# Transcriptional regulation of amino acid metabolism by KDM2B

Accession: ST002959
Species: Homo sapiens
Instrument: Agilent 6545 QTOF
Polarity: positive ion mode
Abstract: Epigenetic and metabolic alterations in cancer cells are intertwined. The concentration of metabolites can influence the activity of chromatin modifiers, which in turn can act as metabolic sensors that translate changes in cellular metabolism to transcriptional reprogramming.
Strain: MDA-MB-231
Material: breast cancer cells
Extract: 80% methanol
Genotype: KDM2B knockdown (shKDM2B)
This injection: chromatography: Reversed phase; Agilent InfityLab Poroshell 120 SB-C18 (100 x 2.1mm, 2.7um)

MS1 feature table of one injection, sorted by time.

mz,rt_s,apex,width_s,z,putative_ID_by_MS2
175.090,698,3.0e6,27,-,
159.112,698,1.7e6,452,1,C7H15N2O2+
187.126,703,1.7e6,40,1,
133.101,704,5.2e6,93,1,C10H13+
419.315,706,1.8e6,54,-,C26H43O4+
300.277,707,5.6e6,5,2,
230.175,714,1.0e7,5,1,C12H24NO3+
212.164,714,5.0e6,5,1,
275.232,714,4.3e6,5,1,
482.235,719,2.0e6,4,1,
295.164,720,2.1e6,4,1,
163.111,723,1.6e7,5,1,
246.242,723,2.6e6,5,1,
227.211,726,3.6e6,6,1,C13H27N2O+
227.211,733,5.6e6,5,1,C13H27N2O+
216.195,733,5.0e6,4,1,C12H26NO2+
241.227,734,3.6e6,4,1,
191.164,734,2.1e6,5,-,
223.096,738,6.0e6,4,1,
177.054,738,4.7e6,4,1,C10H9O3+
268.153,738,2.4e6,4,1,
251.127,739,1.8e6,5,1,
240.158,747,2.0e6,4,-,
232.190,751,2.2e6,4,1,C12H26NO3+
270.169,753,2.1e6,5,1,
235.132,753,1.9e6,7,-,
241.227,754,1.4e7,6,1,
307.096,755,2.0e6,5,1,C19H15O4+
268.153,759,5.3e6,5,1,
296.184,760,1.8e6,5,1,
837.531,763,2.1e7,4,1,
419.268,763,1.3e7,4,2,
272.185,765,2.0e6,5,1,
158.153,768,6.4e7,5,1,
203.211,768,2.2e6,4,1,C11H27N2O+
179.106,771,4.0e6,6,-,
244.190,773,1.4e8,5,1,
226.180,773,5.6e7,5,1,
289.248,773,3.0e7,5,1,
258.205,773,7.4e6,5,1,
266.172,773,3.8e6,5,1,C13H25NNaO3+
198.185,773,3.1e6,5,-,C12H24NO+
487.374,773,2.7e6,4,1,
240.195,773,1.8e6,5,-,C14H26NO2+
180.174,773,1.7e6,5,-,
273.205,773,1.6e6,5,1,
412.261,778,2.0e6,4,2,
837.531,779,9.5e7,4,1,
441.797,779,3.7e6,6,2,
430.259,779,3.0e6,6,2,
419.269,780,1.8e8,5,2,
228.195,784,9.8e6,6,1,C13H26NO2+
225.148,785,2.6e6,5,-,
241.227,786,3.6e6,6,1,
279.093,786,2.0e6,5,1,
451.327,789,1.7e7,7,1,
393.285,790,2.4e8,5,1,
376.259,790,1.2e8,5,1,
421.316,790,7.7e7,6,1,
768.539,790,2.9e7,4,1,
449.347,790,5.6e6,6,1,
408.285,790,5.6e6,5,1,
751.509,790,4.3e6,3,1,
796.568,790,3.3e6,4,1,
419.301,790,2.7e6,5,1,
398.240,790,2.6e6,5,1,
463.327,790,2.1e6,5,1,
241.227,795,3.0e6,6,-,C14H29N2O+
211.180,807,2.8e6,6,1,
311.185,819,1.3e7,4,1,
411.271,819,4.0e6,4,2,
356.243,819,3.1e6,4,1,
211.180,823,4.0e6,7,1,C12H23N2O+
258.206,825,1.7e6,5,1,
274.273,827,1.0e7,5,1,
295.190,829,4.5e6,5,1,C17H27O4+
463.294,829,2.6e6,4,2,
191.142,829,1.8e6,4,1,
528.667,831,2.9e6,5,3,
792.494,831,1.7e6,5,2,
255.242,832,2.2e6,5,1,
785.489,834,2.2e6,4,2,
195.101,834,1.4e7,5,1,
167.070,834,2.2e6,5,1,
241.227,838,3.6e6,4,1,
230.247,839,3.9e6,4,1,
149.012,840,4.0e6,558,-,
88.112,840,3.7e6,14,-,
290.268,840,2.6e6,4,1,
294.226,842,2.8e6,4,1,
200.237,843,1.6e6,4,1,C13H30N+
88.076,844,3.8e6,7,-,
332.149,846,1.9e6,5,1,C18H18O5 [M+NH4]+
305.221,847,3.0e6,4,1,
262.201,849,1.9e6,4,1,
273.205,849,1.8e6,5,-,
172.169,850,2.4e6,5,1,
230.247,851,1.9e7,5,1,
303.263,853,2.0e6,4,1,
258.206,853,1.2e7,4,1,
407.112,853,1.7e6,4,1,C23H19O7+
283.274,854,2.4e6,6,1,C17H35N2O+
432.237,855,5.8e6,4,1,
460.268,855,2.5e6,4,1,
269.258,855,2.4e6,20,-,C16H33N2O+
415.210,855,2.1e6,4,1,
293.174,867,3.3e6,4,1,C17H25O4+
269.258,868,2.3e6,6,1,C16H33N2O+
272.221,870,2.6e6,5,1,
291.101,872,2.2e6,4,1,
304.299,876,7.3e6,4,1,
228.195,879,1.4e7,6,1,C13H26NO2+
242.211,879,5.4e6,5,-,C14H28NO2+
319.295,879,2.3e6,5,1,
349.106,896,1.8e6,4,1,
343.294,899,6.4e6,4,1,
327.078,901,5.3e6,4,1,
470.274,905,1.7e6,4,1,
296.222,907,6.4e7,4,1,
107.049,907,5.7e6,4,1,
324.252,907,3.2e6,4,1,
332.330,907,2.8e6,5,1,
242.283,907,1.8e6,4,-,
298.346,910,1.8e6,4,1,
235.169,910,1.1e7,4,1,
427.117,912,4.4e7,5,1,
279.206,917,1.1e8,4,1,C16H27N2O2+
219.174,917,1.2e7,4,1,
324.264,917,7.5e6,4,1,
557.406,917,2.1e6,3,1,C32H53N4O4+
277.179,919,7.3e6,4,1,
258.279,919,5.9e7,4,1,
249.184,919,1.2e7,4,1,
332.330,919,7.1e6,5,1,
307.201,931,1.7e6,5,1,
425.137,932,3.8e6,5,1,
332.331,934,1.2e7,4,1,
228.195,935,5.4e6,23,1,C13H26NO2+
279.158,937,1.7e7,4,1,
324.216,937,2.3e6,4,-,
163.039,937,1.9e6,5,-,
181.049,937,2.5e6,6,1,
313.143,939,1.4e7,4,1,C19H20O4 [M+H]+
358.201,939,2.4e6,4,1,
91.055,939,1.9e6,4,1,
310.201,941,3.9e7,4,1,C17H28NO4+
307.201,941,2.7e7,4,1,
219.174,941,1.9e7,4,1,C15H23O+
338.231,941,4.8e6,4,1,C19H32NO4+
247.169,941,3.2e6,4,1,C16H23O2+
352.259,941,2.6e6,4,1,
503.148,942,4.3e6,6,1,
253.226,945,1.7e6,7,1,
200.200,946,6.8e6,4,1,C12H26NO+
219.173,951,6.0e7,5,1,C15H23O+
291.206,951,5.7e7,4,1,
336.263,951,1.0e7,5,1,
581.404,951,2.6e6,4,1,
313.188,951,1.9e6,3,1,
236.200,952,2.2e6,4,1,C15H26NO+
284.330,955,2.7e6,4,-,
271.226,960,1.6e7,5,1,
285.241,960,1.6e7,5,1,C17H33O3+
288.252,960,5.8e6,6,1,C16H34NO3+
316.283,960,3.5e6,5,1,
293.174,962,1.8e6,5,1,
360.361,965,3.6e6,4,1,
399.250,967,1.8e6,4,1,C18H39O7P [M+H]+
255.231,969,3.1e6,8,1,C16H31O2+
310.237,969,8.7e6,5,1,C18H32NO3+
319.201,971,6.1e6,4,1,
371.325,976,4.6e6,4,1,C21H43N2O3+
173.984,977,3.8e6,295,-,
360.361,978,5.8e6,4,1,C25H46N+
288.252,979,3.2e6,4,1,C16H34NO3+
271.226,979,2.6e6,5,1,C16H31O3+
285.241,979,2.0e6,5,1,C17H33O3+
304.247,980,3.8e6,4,1,C16H34NO4+
271.226,990,4.8e6,4,1,C16H31O3+
285.241,990,2.7e6,6,1,C17H33O3+
288.253,990,1.9e6,4,1,C16H34NO3+
281.247,992,2.4e6,4,1,C18H33O2+
316.283,992,1.6e6,6,1,
284.294,993,2.2e6,9,-,
255.231,995,1.8e6,4,1,
228.195,999,1.0e7,10,1,C13H26NO2+
244.190,999,3.5e6,11,1,C13H26NO3+
431.384,999,1.8e6,9,1,
271.226,1004,4.4e6,4,1,
285.241,1004,2.3e6,4,1,C17H33O3+
164.984,1016,1.6e7,306,-,
228.231,1016,2.7e6,3,1,C14H30NO+
299.258,1017,8.6e6,7,1,C18H35O3+
313.273,1019,7.0e6,7,1,
219.173,1019,2.1e6,7,1,
316.283,1020,3.6e6,8,1,C18H38NO3+
338.341,1021,1.1e8,13,1,C22H44NO+
675.675,1021,6.7e6,10,1,C44H87N2O2+
283.262,1021,2.4e6,11,1,
360.323,1021,2.0e6,11,1,C22H43NNaO+
355.368,1021,1.9e6,17,-,
383.399,1021,1.1e7,12,1,
271.226,1021,2.6e6,4,-,
288.252,1021,1.7e6,4,1,
251.046,1024,9.6e6,4,1,
363.171,1024,5.2e6,4,1,
408.228,1024,2.3e6,4,1,
376.342,1027,7.5e6,8,1,MG 18:0; C21H42O4 [M+NH4]+
359.314,1027,4.5e6,7,-,MG 18:0; C21H42O4 [M+H]+
310.310,1027,1.1e7,8,1,
379.237,1032,5.8e6,3,1,
316.284,1038,2.0e6,4,1,C18H38NO3+
644.493,1041,1.6e6,8,-,
391.283,1044,1.3e7,6,1,
436.340,1044,2.0e6,7,1,
600.468,1044,1.8e6,8,1,
242.247,1045,1.9e6,3,1,C15H32NO+
299.257,1047,3.0e6,5,1,
283.263,1049,1.9e6,5,-,
336.325,1049,1.8e6,5,1,
352.320,1055,1.9e6,6,1,
680.478,1056,3.9e6,22,1,
664.457,1056,3.4e6,25,1,
708.510,1058,1.8e6,24,1,
663.451,1058,7.7e6,25,-,
299.257,1059,2.6e6,5,1,
419.315,1062,2.2e7,46,1,C26H43O4+
464.372,1062,3.3e6,47,1,C28H50NO4+
570.455,1064,4.0e6,10,1,C29H64NO9+
614.483,1064,3.9e6,9,1,
658.507,1065,2.2e6,8,1,
336.325,1067,3.7e6,6,1,
340.356,1069,3.3e6,10,1,
482.403,1069,2.0e6,10,1,
538.538,1069,5.3e6,22,1,
526.431,1069,3.1e6,10,-,
456.459,1071,3.5e6,35,1,
537.535,1071,1.5e7,22,-,
494.319,1071,4.6e6,7,1,
256.263,1072,1.0e7,4,1,Palmitamide; C16H33NO [M+H]+
475.295,1074,2.0e6,13,-,
356.351,1074,1.9e6,6,1,C22H46NO2+
299.257,1075,1.7e6,5,-,C18H35O3+
228.195,1076,2.0e6,85,-,C13H26NO2+
427.432,1077,1.3e7,64,1,
411.401,1077,5.6e6,70,1,
363.274,1077,4.7e6,50,-,
559.492,1077,3.3e6,50,-,
585.544,1077,3.1e6,48,1,
200.164,1078,2.1e6,5,1,C11H22NO2+
447.346,1078,1.7e6,67,1,
102.128,1083,2.0e7,283,-,C6H16N+
348.310,1083,1.1e7,5,1,
331.283,1083,1.1e7,5,1,
433.330,1083,6.5e6,34,1,
313.273,1083,2.8e6,5,1,
353.265,1083,2.1e6,5,1,
282.278,1086,1.7e6,5,-,
565.566,1088,1.0e7,31,1,
104.107,1088,4.6e6,19,-,
540.446,1088,2.8e6,8,1,
496.420,1088,2.2e6,12,1,
584.472,1089,1.7e6,7,-,
88.112,1090,6.9e6,246,1,
87.081,1090,6.4e6,82,-,
101.096,1091,1.6e6,75,-,
366.372,1094,2.9e6,11,1,
105.072,1111,1.9e6,254,-,
149.012,1112,1.9e7,39,1,
181.038,1112,3.3e6,38,-,
116.986,1114,8.0e6,40,-,
175.985,1115,1.7e6,279,-,
166.984,1118,2.0e6,225,-,
151.005,1149,5.8e6,69,-,
132.958,1151,3.8e6,107,-,
118.979,1160,5.6e6,85,-,
196.002,1170,9.6e6,73,-,
136.989,1174,2.4e6,86,-,
173.028,1179,4.4e6,68,-,
163.976,1186,1.0e7,135,-,
